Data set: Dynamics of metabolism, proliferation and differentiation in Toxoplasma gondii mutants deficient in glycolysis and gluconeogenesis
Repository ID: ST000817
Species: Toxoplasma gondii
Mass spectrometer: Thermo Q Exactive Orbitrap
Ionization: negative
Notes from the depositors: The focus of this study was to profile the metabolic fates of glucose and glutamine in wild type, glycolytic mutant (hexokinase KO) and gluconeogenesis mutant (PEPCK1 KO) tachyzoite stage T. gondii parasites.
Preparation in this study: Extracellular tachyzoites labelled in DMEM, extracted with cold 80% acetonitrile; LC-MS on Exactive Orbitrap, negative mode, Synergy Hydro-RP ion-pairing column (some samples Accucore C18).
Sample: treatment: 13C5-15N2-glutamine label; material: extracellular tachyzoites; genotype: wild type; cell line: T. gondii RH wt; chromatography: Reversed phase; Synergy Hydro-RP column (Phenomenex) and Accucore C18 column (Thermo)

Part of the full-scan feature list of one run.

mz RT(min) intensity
160.841 1.34 4.2e6
162.838 1.34 3.9e6
205.839 1.36 8.2e5
207.836 1.36 7.8e5
215.868 1.37 7.4e5
174.828 1.37 7.5e5
217.865 1.37 4.8e5
170.832 1.38 3.3e6
168.835 1.38 2.1e6
280.905 1.38 5.0e5
294.886 1.38 4.2e5
392.887 1.38 4.0e5
278.908 1.38 1.1e6
618.861 1.38 4.3e5
532.875 1.40 3.1e6
548.853 1.40 2.2e6
387.941 1.40 9.9e5
564.830 1.40 6.1e5
174.955 1.40 3.9e7
158.978 1.40 2.7e7
288.937 1.40 2.5e7
304.914 1.40 1.1e7
402.917 1.40 8.4e6
418.895 1.40 7.7e6
130.982 1.40 4.3e6
146.960 1.40 3.0e6
434.872 1.40 2.7e6
386.940 1.40 2.2e6
516.898 1.40 1.7e6
388.937 1.40 9.0e5
178.948 1.40 8.9e5
114.987 1.40 8.2e5
225.897 1.40 6.0e5
131.983 1.40 6.0e5
292.930 1.40 5.9e5
662.834 1.40 5.6e5
308.907 1.40 5.5e5
678.811 1.40 5.5e5
178.864 1.40 4.8e5
792.791 1.40 4.4e5
262.930 1.41 1.3e6
136.871 1.41 1.0e6
503.016 1.41 8.1e5
518.995 1.41 8.1e5
632.975 1.41 4.3e5
405.014 1.41 4.0e5
272.959 1.41 2.4e7
178.977 1.41 1.8e6
616.840 1.41 1.0e6
244.964 1.41 9.6e5
600.863 1.41 9.3e5
134.874 1.41 8.7e5
180.861 1.41 7.0e5
276.954 1.41 3.9e5
486.882 1.41 2.7e6
470.905 1.41 2.5e6
502.860 1.41 1.1e6
132.980 1.41 6.1e5
303.062 1.41 5.8e5
287.085 1.41 5.7e5
586.982 1.41 5.0e5
684.828 1.41 4.9e5
668.851 1.41 4.8e5
454.927 1.41 4.5e5
356.924 1.42 5.3e6
159.978 1.42 3.0e6
372.902 1.42 2.7e6
340.946 1.42 1.9e6
554.870 1.42 1.8e6
538.892 1.42 1.2e6
570.847 1.42 7.9e5
571.003 1.42 5.2e5
435.024 1.42 5.0e5
522.914 1.42 3.9e5
424.912 1.42 3.8e6
440.889 1.42 2.4e6
622.857 1.42 1.1e6
606.880 1.42 9.1e5
259.079 1.42 7.9e5
638.835 1.42 6.1e5
525.014 1.42 6.1e5
654.971 1.42 3.7e5
722.958 1.42 3.7e5
242.943 1.43 8.3e6
173.104 1.43 2.6e6
408.934 1.43 2.4e6
508.876 1.43 1.7e6
476.922 1.43 1.1e6
690.845 1.43 5.8e5
660.989 1.43 4.8e5
355.072 1.43 4.8e5
674.867 1.43 4.5e5
492.899 1.43 2.4e6
419.060 1.43 2.1e6
367.049 1.43 1.8e6
560.887 1.43 1.6e6
576.864 1.43 1.2e6
544.910 1.43 7.0e5
593.001 1.43 5.3e5
479.018 1.43 4.2e5
612.897 1.43 4.1e5
411.030 1.43 3.8e5
226.966 1.44 1.2e7
362.941 1.44 9.0e6
294.953 1.44 8.3e6
378.919 1.44 5.8e6
310.931 1.44 5.3e6
430.929 1.44 2.5e6
435.037 1.44 2.1e6
241.092 1.44 1.7e6
351.072 1.44 1.5e6
628.874 1.44 1.1e6
644.851 1.44 9.7e5
606.075 1.44 6.9e5
327.066 1.44 6.8e5
696.861 1.44 5.7e5
712.839 1.44 5.2e5
547.005 1.44 4.0e5
463.041 1.44 3.8e5
112.984 1.44 1.8e7
316.948 1.44 6.8e6
180.972 1.44 4.2e6
446.906 1.44 3.3e6
514.894 1.44 2.5e6
582.881 1.44 1.8e6
503.026 1.44 1.7e6
571.014 1.44 1.7e6
555.035 1.44 1.6e6
487.048 1.44 1.6e6
498.916 1.44 1.5e6
639.000 1.44 1.2e6
650.869 1.44 1.0e6
566.904 1.44 1.0e6
706.986 1.44 1.0e6
623.023 1.44 8.6e5
309.079 1.44 6.7e5
774.973 1.44 6.5e5
634.891 1.44 6.3e5
691.010 1.44 6.1e5
656.886 1.44 5.1e5
377.067 1.44 4.8e5
842.960 1.44 4.8e5
718.856 1.44 4.7e5
394.892 1.44 4.7e5
222.049 1.44 4.6e5
462.880 1.44 4.4e5
530.868 1.44 4.3e5
445.055 1.44 4.0e5
758.997 1.44 3.8e5
248.960 1.45 7.6e6
384.936 1.45 3.7e6
509.042 1.45 3.2e6
452.923 1.45 2.6e6
520.911 1.45 1.5e6
588.899 1.45 1.1e6
713.005 1.45 8.7e5
332.922 1.45 6.2e5
780.992 1.45 5.0e5
259.022 1.45 4.7e5
786.842 1.45 4.1e5
373.067 1.45 8.4e6
441.054 1.45 5.8e6
577.030 1.45 1.8e6
645.017 1.45 1.5e6
457.027 1.45 6.4e5
701.136 1.45 5.9e5
400.910 1.45 5.5e5
468.897 1.45 5.3e5
536.885 1.45 4.8e5
769.123 1.45 3.7e5
352.912 1.46 1.7e6
368.890 1.46 1.1e6
510.882 1.46 8.6e5
436.877 1.46 8.0e5
504.865 1.46 7.3e5
578.870 1.46 6.7e5
702.976 1.46 6.4e5
420.900 1.46 6.4e5
488.888 1.46 4.9e5
560.985 1.46 4.8e5
322.914 1.46 4.7e5
572.853 1.46 4.7e5
425.038 1.46 4.2e5
640.840 1.46 4.0e5
770.963 1.46 4.0e5
646.857 1.46 3.9e5
264.935 1.46 3.8e5
545.006 1.46 3.7e5
306.919 1.46 3.6e6
374.907 1.46 1.8e6
442.894 1.46 1.4e6
567.001 1.46 1.3e6
284.925 1.46 1.3e6
300.902 1.46 9.6e5
232.915 1.46 9.2e5
254.926 1.46 8.9e5
634.989 1.46 7.5e5
300.049 1.46 7.4e5
623.119 1.46 6.0e5
376.904 1.46 5.2e5
